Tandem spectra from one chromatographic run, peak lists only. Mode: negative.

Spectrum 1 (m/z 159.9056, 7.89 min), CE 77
159.906 = 342 / 61.988 = 999 / 44.032 = 42

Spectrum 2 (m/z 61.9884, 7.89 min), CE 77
61.988 = 999 / 45.994 = 68

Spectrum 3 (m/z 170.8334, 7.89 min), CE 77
170.833 = 999 / 128.902 = 29 / 103.820 = 25 / 70.149 = 24 /
70.034 = 29 / 69.791 = 27 / 61.253 = 24 / 56.725 = 30 /
56.373 = 27

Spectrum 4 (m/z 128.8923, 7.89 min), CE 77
128.892 = 999

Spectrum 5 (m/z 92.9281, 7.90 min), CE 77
92.928 = 999 / 50.503 = 62 / 43.375 = 60 / 41.778 = 59

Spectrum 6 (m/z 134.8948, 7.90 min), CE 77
134.895 = 999 / 99.926 = 131

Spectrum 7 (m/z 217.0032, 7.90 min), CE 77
217.004 = 79 / 181.107 = 56 / 174.993 = 212 / 59.014 = 999 /
54.067 = 50

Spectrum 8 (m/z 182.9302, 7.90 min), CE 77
182.930 = 165 / 177.980 = 16 / 61.988 = 999 / 45.993 = 26

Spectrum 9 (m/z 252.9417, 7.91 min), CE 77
198.955 = 999 / 166.097 = 657

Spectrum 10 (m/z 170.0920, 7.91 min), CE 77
170.093 = 816 / 153.066 = 999 / 134.866 = 372 / 132.868 = 313 /
72.010 = 447 / 45.009 = 302

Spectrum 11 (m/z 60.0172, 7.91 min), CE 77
60.017 = 999

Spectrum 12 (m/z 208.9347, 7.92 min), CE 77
165.845 = 797 / 158.882 = 767 / 112.521 = 881 / 93.770 = 999 /
51.152 = 760 / 48.228 = 810

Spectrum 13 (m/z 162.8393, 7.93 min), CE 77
121.662 = 839 / 104.993 = 820 / 102.734 = 900 / 73.723 = 809 /
58.181 = 873 / 49.070 = 824 / 43.665 = 901 / 42.836 = 999

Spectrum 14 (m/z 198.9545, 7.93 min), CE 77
198.954 = 999 / 180.944 = 204 / 163.841 = 81

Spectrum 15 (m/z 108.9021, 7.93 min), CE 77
108.903 = 999 / 67.031 = 405 / 55.155 = 505 / 49.196 = 407 /
47.333 = 419 / 47.110 = 469 / 46.355 = 409

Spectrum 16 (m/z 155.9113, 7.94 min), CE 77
155.911 = 506 / 61.988 = 999 / 45.994 = 30

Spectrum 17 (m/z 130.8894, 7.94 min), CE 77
130.889 = 999 / 123.043 = 7

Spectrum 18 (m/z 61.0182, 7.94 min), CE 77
61.018 = 999

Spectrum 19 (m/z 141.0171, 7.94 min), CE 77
129.044 = 15 / 126.897 = 19 / 104.956 = 17 / 59.014 = 999 /
45.989 = 15 / 44.046 = 15

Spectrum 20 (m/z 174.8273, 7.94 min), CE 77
174.828 = 999 / 85.203 = 43 / 74.591 = 47 / 73.270 = 45 /
49.281 = 44 / 43.241 = 58

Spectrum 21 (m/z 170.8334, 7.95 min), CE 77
170.833 = 999 / 128.901 = 15 / 111.052 = 10 / 48.035 = 11

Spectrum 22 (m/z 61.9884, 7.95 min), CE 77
61.988 = 999 / 45.994 = 75

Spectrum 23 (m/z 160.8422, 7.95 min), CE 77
160.842 = 999 / 114.895 = 17 / 61.988 = 44

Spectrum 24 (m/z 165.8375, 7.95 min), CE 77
165.838 = 999 / 93.832 = 23 / 66.258 = 28 / 59.612 = 26 /
45.108 = 22

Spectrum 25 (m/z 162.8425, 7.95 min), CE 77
162.840 = 999 / 124.062 = 13 / 112.902 = 12 / 55.955 = 13

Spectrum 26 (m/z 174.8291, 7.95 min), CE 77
174.828 = 999 / 141.224 = 47 / 111.508 = 42 / 79.287 = 46 /
71.959 = 41 / 52.236 = 56 / 47.720 = 39

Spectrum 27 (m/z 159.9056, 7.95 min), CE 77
159.906 = 365 / 63.993 = 25 / 61.988 = 999 / 45.994 = 33

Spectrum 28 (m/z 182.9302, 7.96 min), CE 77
182.930 = 316 / 61.988 = 999 / 45.994 = 30

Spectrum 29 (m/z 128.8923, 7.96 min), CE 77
128.892 = 999 / 116.851 = 10 / 99.856 = 12

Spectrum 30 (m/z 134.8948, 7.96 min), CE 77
134.895 = 999 / 99.926 = 135 / 91.898 = 9 / 69.057 = 10

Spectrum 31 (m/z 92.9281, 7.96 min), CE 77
92.928 = 999 / 70.882 = 39 / 44.028 = 42

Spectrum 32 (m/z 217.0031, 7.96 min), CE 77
217.003 = 84 / 174.992 = 275 / 126.836 = 24 / 59.014 = 999 /
58.050 = 26

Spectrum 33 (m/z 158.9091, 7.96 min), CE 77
158.909 = 390 / 116.929 = 78 / 61.988 = 999

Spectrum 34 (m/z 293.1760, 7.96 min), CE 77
236.105 = 528 / 221.155 = 999 / 220.147 = 594 / 192.117 = 83

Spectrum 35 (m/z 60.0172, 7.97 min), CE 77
60.017 = 999

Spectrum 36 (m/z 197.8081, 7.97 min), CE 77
197.808 = 433 / 162.839 = 999 / 160.842 = 468 / 116.944 = 27 /
67.011 = 22 / 61.989 = 40

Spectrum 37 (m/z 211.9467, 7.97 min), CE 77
211.947 = 133 / 63.993 = 42 / 61.988 = 999

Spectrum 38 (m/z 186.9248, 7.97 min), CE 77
186.926 = 150 / 159.015 = 33 / 63.993 = 27 / 61.988 = 999 /
45.994 = 31

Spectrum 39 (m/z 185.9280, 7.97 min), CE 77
185.928 = 204 / 84.014 = 31 / 62.986 = 45 / 61.988 = 999

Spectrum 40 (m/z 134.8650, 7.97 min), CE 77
134.866 = 999 / 99.926 = 229

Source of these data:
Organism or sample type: Escherichia coli
MS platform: Thermo Orbitrap Exploris 240
Time: 2 h
Dose: 4x MIC
Material: bacterial cell pellet
Strain: clinical isolate
Data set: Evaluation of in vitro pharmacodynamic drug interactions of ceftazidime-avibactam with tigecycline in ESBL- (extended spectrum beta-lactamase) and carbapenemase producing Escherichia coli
